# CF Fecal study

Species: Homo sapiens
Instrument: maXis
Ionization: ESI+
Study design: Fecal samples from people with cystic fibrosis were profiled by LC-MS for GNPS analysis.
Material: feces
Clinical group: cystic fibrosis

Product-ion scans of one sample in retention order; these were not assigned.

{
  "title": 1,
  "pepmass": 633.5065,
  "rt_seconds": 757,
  "peaks": {"633.5090": 100.00, "631.4920": 19.67, "631.4081": 13.40, "630.4730": 6.70, "623.9662": 5.48, "619.4553": 10.18, "513.3940": 15.58, "349.2389": 5.83, "339.2600": 9.58, "337.2345": 25.07, "293.2456": 7.40, "149.0979": 6.52, "95.0877": 6.62}
}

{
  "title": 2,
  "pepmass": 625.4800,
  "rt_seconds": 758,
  "peaks": {"625.4791": 100.00, "623.4636": 80.27, "622.5326": 15.87, "622.4474": 7.40, "622.0273": 10.05, "621.5327": 14.42, "587.4971": 8.22, "586.4791": 4.43, "343.2322": 4.87, "332.2333": 6.20, "330.2146": 18.27, "329.2468": 4.49, "326.3166": 4.36, "294.2533": 4.17, "293.2078": 7.52, "288.1634": 8.34, "287.1635": 9.99, "281.2444": 6.89, "279.2340": 3.98, "273.1452": 15.11, "268.2942": 7.71, "263.2418": 5.56, "203.1264": 5.82, "189.1279": 8.72, "180.1149": 4.17, "169.0987": 3.98}
}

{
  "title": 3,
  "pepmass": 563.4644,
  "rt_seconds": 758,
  "peaks": {"563.4650": 100.00, "561.4482": 15.61, "561.4062": 2.84, "561.3214": 7.02, "560.5160": 6.76, "560.3809": 4.27, "515.3213": 3.66, "282.2795": 3.49, "263.2382": 5.06, "195.1171": 3.23, "165.1215": 2.88, "149.1293": 5.32}
}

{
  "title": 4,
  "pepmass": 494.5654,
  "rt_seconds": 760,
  "peaks": {"494.5658": 100.00, "492.5369": 9.69, "453.3678": 5.55, "264.2687": 9.77, "236.2391": 19.46}
}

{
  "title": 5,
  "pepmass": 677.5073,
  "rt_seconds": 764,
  "peaks": {"677.5070": 100.00, "675.5473": 5.98, "675.5082": 4.97, "659.5008": 6.28, "631.4055": 5.20, "615.5117": 4.31, "592.4880": 4.24, "591.4847": 5.98, "590.4794": 20.09, "436.2837": 11.30, "435.2838": 27.51, "417.2713": 4.07, "348.2501": 6.04, "293.1429": 4.31, "149.0990": 4.79, "133.0847": 5.86}
}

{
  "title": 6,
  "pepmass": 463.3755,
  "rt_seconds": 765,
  "peaks": {"463.4412": 9.48, "463.3756": 100.00, "462.4607": 4.60}
}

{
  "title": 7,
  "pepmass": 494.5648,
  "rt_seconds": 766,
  "peaks": {"494.5640": 100.00, "492.5624": 5.82, "242.2789": 4.70}
}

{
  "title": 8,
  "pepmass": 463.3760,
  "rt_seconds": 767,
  "peaks": {"463.3763": 100.00, "461.3860": 3.51, "319.2599": 3.26}
}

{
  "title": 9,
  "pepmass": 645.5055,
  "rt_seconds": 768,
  "peaks": {"645.5043": 100.00, "643.5742": 6.63, "643.4912": 78.71, "642.4796": 4.82, "579.5035": 2.60, "351.2522": 3.08, "347.2170": 6.14}
}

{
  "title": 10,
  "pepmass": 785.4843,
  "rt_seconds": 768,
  "peaks": {"785.4883": 24.76, "783.5736": 11.41, "783.5073": 25.83, "783.0064": 22.83, "782.5629": 38.87, "781.5453": 10.99, "724.4658": 5.06, "373.1726": 5.06, "293.1362": 6.56, "249.1138": 22.25, "201.1085": 5.14, "194.0891": 4.78, "188.1060": 9.06, "186.0766": 6.85, "185.0759": 10.84, "184.0735": 100.00, "180.1040": 8.77, "179.0961": 6.85, "157.1210": 6.63, "149.0942": 6.56, "133.0845": 5.49, "115.0758": 25.76}
}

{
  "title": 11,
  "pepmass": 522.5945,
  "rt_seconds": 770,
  "peaks": {"522.5971": 100.00, "270.3167": 6.71}
}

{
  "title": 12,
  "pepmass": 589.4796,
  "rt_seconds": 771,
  "peaks": {"589.4796": 100.00, "587.4987": 18.44, "587.4622": 14.49, "586.4763": 11.85, "336.2611": 5.66, "335.2509": 6.08, "313.2684": 4.16, "298.2314": 5.14, "296.2376": 4.31, "295.2230": 4.99, "293.2497": 5.30, "293.2122": 6.08, "279.2308": 3.27, "157.1016": 6.03}
}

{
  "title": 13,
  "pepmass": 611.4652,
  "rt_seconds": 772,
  "peaks": {"611.4637": 100.00, "609.4891": 7.14, "593.5084": 6.76, "335.2623": 4.71, "331.2235": 10.14, "321.2437": 9.48, "320.2285": 17.36, "319.2241": 85.50, "315.2283": 5.00, "311.2591": 5.22, "297.2301": 7.14, "293.2449": 10.96, "279.2361": 6.69, "135.1175": 7.57}
}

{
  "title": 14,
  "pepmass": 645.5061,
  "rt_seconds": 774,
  "peaks": {"645.5073": 100.00, "643.4916": 45.39, "643.3775": 2.36, "642.4755": 4.85, "445.3930": 2.95, "351.2507": 2.82}
}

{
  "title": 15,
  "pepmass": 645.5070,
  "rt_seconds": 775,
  "peaks": {"645.5068": 100.00, "643.4923": 32.76, "642.5479": 3.10, "642.4722": 3.62, "578.5073": 1.75, "352.2493": 1.49, "351.2493": 2.62, "350.2348": 2.19, "349.2369": 5.85, "293.2443": 2.38, "197.1289": 1.60}
}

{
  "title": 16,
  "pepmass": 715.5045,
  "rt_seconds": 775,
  "peaks": {"715.5036": 100.00, "712.5289": 5.44, "595.4521": 6.44, "594.4427": 11.41, "593.4421": 25.22, "592.4316": 21.83, "522.3451": 7.23, "521.4218": 11.28, "520.4100": 8.69, "508.3487": 5.84, "480.3096": 5.64, "452.2737": 6.57, "428.3579": 7.30, "427.3419": 5.24, "426.3514": 8.56, "414.3650": 6.37, "328.1516": 7.90, "327.1418": 15.59, "326.1378": 42.41, "256.1296": 6.90, "254.1189": 10.42, "243.1391": 5.37, "229.1187": 5.31, "203.1068": 6.90, "192.1033": 7.10, "167.0924": 10.22, "166.0806": 5.24, "139.1093": 6.57}
}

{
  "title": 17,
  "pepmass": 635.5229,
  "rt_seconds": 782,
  "peaks": {"635.5220": 100.00, "633.4999": 3.39, "618.6265": 4.87, "342.2638": 3.68, "340.2521": 18.55, "339.2498": 31.93, "293.2487": 5.04, "266.2811": 4.36, "143.0843": 2.84, "138.0950": 3.43}
}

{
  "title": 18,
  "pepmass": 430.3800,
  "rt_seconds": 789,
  "peaks": {"430.3804": 85.30, "205.1221": 6.22, "191.1061": 8.65, "187.1119": 3.64, "177.0906": 6.75, "166.0941": 13.10, "165.0910": 100.00, "164.0830": 25.71, "163.1115": 7.96, "149.0964": 6.75, "137.0954": 7.71, "136.0888": 7.63, "135.0802": 3.07}
}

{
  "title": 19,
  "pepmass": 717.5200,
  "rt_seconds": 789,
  "peaks": {"717.5203": 100.00, "715.5030": 3.05, "714.5005": 2.52, "595.4563": 4.00, "594.4495": 12.45, "593.4425": 31.84, "592.4355": 32.59, "521.4161": 7.98, "520.4129": 14.82, "428.3568": 3.52, "427.3587": 4.37, "426.3489": 12.23, "330.1573": 2.54, "329.1725": 2.66, "328.1486": 2.71, "327.1442": 21.62, "326.1394": 75.63, "306.2830": 5.51, "299.1484": 3.38, "254.1195": 7.47, "238.1226": 3.33, "203.1068": 3.12, "202.0948": 2.89, "180.1014": 2.57, "167.0916": 7.12, "166.0845": 4.90, "151.0795": 3.35, "124.0843": 2.52}
}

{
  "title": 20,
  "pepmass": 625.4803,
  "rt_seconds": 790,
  "peaks": {"625.4805": 100.00, "623.5217": 3.01, "623.4627": 20.09, "606.5174": 6.60, "605.5121": 11.08, "588.5021": 6.56, "587.5016": 14.28, "573.4864": 2.48, "540.0125": 2.55, "521.4203": 2.75, "505.4289": 3.47, "464.3838": 2.55, "463.3803": 4.70, "419.3885": 6.12, "340.2931": 3.93, "339.2877": 5.49, "331.2215": 2.94, "330.2181": 4.43, "309.2401": 3.61, "287.1709": 3.18, "261.1473": 4.79, "231.2094": 2.77, "209.1121": 2.91, "193.1284": 3.03, "163.1133": 3.54, "157.1256": 2.75, "135.1151": 5.71, "97.0983": 2.53}
}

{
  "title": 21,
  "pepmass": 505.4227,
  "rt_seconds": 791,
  "peaks": {"505.4215": 100.00, "503.2875": 9.67, "457.2774": 5.47}
}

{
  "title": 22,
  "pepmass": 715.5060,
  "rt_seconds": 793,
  "peaks": {"715.5064": 100.00, "713.4882": 15.01, "592.4350": 6.64, "540.4247": 4.84, "539.4252": 6.14, "451.2184": 6.18, "450.2107": 7.64, "449.2077": 27.03, "448.1955": 4.40, "447.1912": 5.82, "437.2090": 3.58, "376.1792": 5.27, "326.1402": 5.73, "300.1460": 5.36, "299.1378": 9.28, "290.1567": 8.60, "289.1544": 40.82, "288.1468": 16.04, "287.1380": 9.56, "275.1398": 13.92, "271.1457": 4.04, "243.1474": 4.68, "229.1341": 6.09, "204.1072": 6.73, "203.1068": 17.54, "191.1073": 6.50, "177.0909": 10.61, "165.0900": 12.02}
}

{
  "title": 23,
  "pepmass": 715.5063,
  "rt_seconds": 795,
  "peaks": {"715.5048": 100.00, "713.4867": 8.16, "539.4206": 5.00, "451.2230": 2.91, "450.2102": 7.46, "449.2084": 18.03, "447.1890": 2.82, "437.2057": 6.21, "427.3608": 3.06, "377.1853": 3.58, "376.1774": 2.72, "301.1536": 5.34, "299.1379": 11.25, "290.1604": 4.00, "289.1544": 30.25, "288.1456": 10.46, "287.1401": 2.97, "275.1389": 11.30, "271.1417": 3.41, "243.1494": 5.47, "231.1366": 3.14, "229.1352": 3.27, "204.1086": 4.94, "203.1060": 14.59, "202.0964": 3.39, "189.0918": 3.17, "177.0892": 6.85, "165.0908": 11.72}
}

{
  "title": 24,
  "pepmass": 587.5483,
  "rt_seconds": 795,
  "peaks": {"587.5497": 100.00, "585.4661": 9.17, "335.2550": 6.09, "273.2048": 5.87, "264.2682": 4.70, "163.1463": 7.04}
}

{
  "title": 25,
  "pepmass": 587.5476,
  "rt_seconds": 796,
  "peaks": {"587.5494": 100.00, "585.4573": 8.34, "331.2269": 8.41, "163.0380": 4.83}
}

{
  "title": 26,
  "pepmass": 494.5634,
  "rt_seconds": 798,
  "peaks": {"494.5657": 100.00, "494.4863": 7.62}
}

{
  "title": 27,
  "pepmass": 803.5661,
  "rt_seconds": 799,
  "peaks": {"803.5669": 100.00, "671.5231": 5.47, "641.5194": 7.84, "621.5338": 6.04, "602.5071": 5.90, "599.5101": 6.62, "524.3303": 6.76, "523.3269": 19.71, "522.3119": 6.62, "521.3041": 18.13, "337.2700": 6.12, "265.2592": 7.20}
}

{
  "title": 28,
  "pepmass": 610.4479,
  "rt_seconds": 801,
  "peaks": {"610.4470": 100.00, "608.5298": 7.69, "608.4816": 7.54, "576.5088": 7.32, "575.5112": 7.01, "345.1638": 6.63, "344.1502": 17.27, "333.2400": 10.56, "332.1475": 6.63, "331.2235": 14.17, "331.1418": 6.71, "330.1423": 6.26, "329.1229": 8.29, "317.2103": 29.71, "311.2573": 10.71, "306.2828": 13.57, "295.2279": 18.55, "293.2444": 18.10, "278.2159": 7.77, "277.2164": 21.26, "259.1658": 6.94, "258.1099": 9.42, "217.1209": 7.24, "203.1091": 11.77, "201.1611": 7.77, "196.0987": 7.17, "189.1645": 10.63, "131.0853": 7.17}
}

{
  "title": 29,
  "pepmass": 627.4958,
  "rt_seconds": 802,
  "peaks": {"627.4958": 88.67, "625.4796": 100.00, "624.4709": 5.50, "330.2118": 3.96, "101.0714": 4.71}
}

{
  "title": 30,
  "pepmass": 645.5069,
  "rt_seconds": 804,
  "peaks": {"645.5059": 100.00, "643.4825": 5.59, "642.4649": 4.78, "591.4853": 3.02, "380.2425": 3.32, "297.2787": 3.09, "295.2584": 2.11, "205.1598": 2.31, "186.1261": 2.63}
}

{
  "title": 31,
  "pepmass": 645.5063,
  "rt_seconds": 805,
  "peaks": {"645.5048": 100.00, "643.4837": 2.85, "642.5094": 3.28, "642.4700": 1.39, "352.2505": 1.53, "351.2540": 2.53, "313.2727": 2.49}
}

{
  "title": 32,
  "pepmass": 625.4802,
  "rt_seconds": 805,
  "peaks": {"625.4776": 100.00, "623.4687": 16.26, "623.0358": 7.36, "622.0277": 4.27, "607.5250": 5.81, "606.5147": 4.70, "605.5109": 9.28, "589.5233": 4.08, "588.5046": 9.83, "587.5035": 7.05, "573.4873": 4.45, "441.3736": 5.75, "420.3903": 4.21, "405.3806": 4.76, "332.2337": 4.70, "330.2146": 7.73, "287.1589": 6.43, "275.1572": 4.14, "245.2279": 4.70, "209.1177": 6.18, "177.1691": 4.08, "175.1479": 4.33, "173.1210": 4.14, "165.1297": 3.96, "147.1199": 6.56, "137.1288": 6.93, "135.1187": 4.58, "101.0702": 9.89}
}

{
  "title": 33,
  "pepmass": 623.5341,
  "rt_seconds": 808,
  "peaks": {"622.0300": 100.00, "621.5968": 42.21, "621.5173": 22.36, "621.3636": 21.36, "607.5134": 28.91, "606.5150": 26.88, "605.5118": 62.55, "604.5083": 22.61, "603.4885": 31.40, "589.5191": 34.18, "588.5075": 42.97, "587.5005": 57.03, "586.4879": 30.15, "573.4868": 45.73, "492.4155": 38.70, "491.4096": 36.43, "489.4004": 24.38, "417.3756": 24.62, "333.2881": 25.63, "331.2261": 38.70, "295.2644": 20.35, "293.2463": 43.97, "275.1619": 27.39, "273.2015": 24.88, "263.2412": 21.86, "125.0942": 28.91, "121.0986": 23.62, "107.0834": 31.40}
}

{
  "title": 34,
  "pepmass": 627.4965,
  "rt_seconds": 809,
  "peaks": {"627.4968": 100.00, "625.5624": 1.89, "625.4792": 62.79, "606.5049": 1.99, "589.5134": 2.07, "333.2447": 3.44, "332.2274": 3.91, "233.1517": 2.75, "219.1355": 3.03, "149.0959": 3.16, "135.1152": 1.99, "101.0725": 3.85}
}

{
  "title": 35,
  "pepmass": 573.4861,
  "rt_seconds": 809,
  "peaks": {"573.4874": 100.00, "571.4645": 6.99, "237.2220": 5.25, "219.2146": 4.15}
}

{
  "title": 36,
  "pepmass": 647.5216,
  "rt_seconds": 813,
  "peaks": {"647.5211": 100.00, "645.5900": 5.65, "645.5065": 86.08, "645.3900": 3.24, "644.5029": 4.11, "351.2495": 9.12}
}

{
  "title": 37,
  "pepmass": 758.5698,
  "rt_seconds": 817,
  "peaks": {"758.5690": 27.25, "185.0760": 6.11, "184.0743": 100.00}
}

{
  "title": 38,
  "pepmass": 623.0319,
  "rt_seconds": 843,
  "peaks": {"623.0338": 100.00, "558.0198": 37.41, "540.0033": 70.70, "477.9879": 38.67, "475.9977": 30.98, "455.9779": 38.05, "416.9833": 13.93, "413.9762": 25.58, "393.9673": 73.82, "353.9541": 21.63, "351.9620": 15.80, "349.9631": 13.51, "331.9565": 22.24, "329.9559": 23.50, "311.9430": 19.76, "287.9507": 18.71, "274.9336": 16.42, "270.9211": 21.63, "241.9473": 14.55, "125.9903": 27.02}
}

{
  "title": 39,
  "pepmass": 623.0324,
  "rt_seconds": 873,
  "peaks": {"623.0300": 100.00, "559.0189": 14.74, "558.0117": 32.37, "540.0109": 75.70, "477.9875": 56.03, "475.9916": 35.95, "455.9872": 59.62, "435.9770": 16.07, "415.9704": 42.41, "393.9739": 33.94, "353.9609": 18.31, "352.9528": 15.40, "351.9637": 16.52, "333.9604": 20.99, "331.9553": 14.06, "309.9505": 22.10, "290.9365": 20.76, "274.9274": 20.32, "247.9240": 14.51, "144.0083": 25.67}
}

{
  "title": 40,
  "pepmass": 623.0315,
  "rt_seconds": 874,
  "peaks": {"623.0267": 55.75, "558.0210": 45.07, "540.0083": 100.00, "477.9843": 68.58, "475.9923": 44.44, "457.9953": 14.74, "456.9991": 16.67, "455.9919": 40.18, "433.9816": 32.69, "415.9788": 36.54, "413.9775": 39.09, "411.9764": 14.31, "393.9747": 48.51, "391.9697": 16.67, "373.9673": 17.94, "351.9598": 16.45, "331.9592": 46.56, "311.9470": 24.57, "309.9576": 26.49, "292.9211": 15.59, "289.9392": 17.31, "287.9443": 23.93, "272.9379": 14.31, "269.9460": 26.92, "248.9137": 16.02, "247.9388": 19.01, "168.0003": 13.46}
}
